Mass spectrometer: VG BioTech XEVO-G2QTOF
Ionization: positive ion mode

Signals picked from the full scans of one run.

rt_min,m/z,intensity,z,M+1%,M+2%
6.03,1087.495,1.5e3,-,-,-
6.03,521.296,9.3e2,1,20,-
6.03,282.618,7.0e2,2,30,-
6.03,263.143,1.0e3,-,-,-
6.03,1009.530,8.2e2,1,20,-
6.03,290.603,7.1e2,-,-,-
6.03,469.244,6.1e2,-,-,-
6.03,782.855,8.2e2,2,86,-
6.03,988.519,1.1e3,1,56,21
6.03,970.502,1.4e3,-,-,-
6.03,781.350,5.8e2,-,-,-
6.03,301.176,5.5e2,-,-,-
6.04,431.221,1.5e3,1,33,-
6.04,1027.510,5.9e2,1,64,-
6.04,987.510,1.8e3,-,-,-
6.04,1050.586,7.6e2,1,64,27
6.04,291.606,1.2e3,2,28,-
6.04,782.354,1.0e3,1,50,-
6.04,970.525,8.7e2,-,-,-
6.04,531.218,8.0e2,2,50,-
6.04,107.085,6.1e2,-,-,-
6.04,541.220,2.2e3,-,-,-
6.04,217.123,7.5e2,-,-,-
6.04,1044.509,7.4e2,-,-,-
6.04,987.485,7.3e2,-,-,-
6.04,783.858,5.8e2,-,-,-
6.05,317.175,2.1e3,-,-,-
6.05,155.070,6.9e2,-,-,-
6.05,283.172,6.4e2,-,-,-
6.05,549.326,9.9e2,-,-,-
6.05,291.619,5.8e2,-,-,-
6.05,903.426,5.6e2,-,-,-
6.05,531.225,6.4e2,2,61,-
6.05,903.441,6.0e2,-,-,-
6.05,193.122,2.2e3,-,-,-
6.05,135.117,1.0e3,-,-,-
6.05,133.101,9.9e2,-,-,-
6.05,542.225,7.4e2,-,-,-
6.06,151.112,1.3e3,-,-,-
6.06,969.487,7.1e2,-,-,-
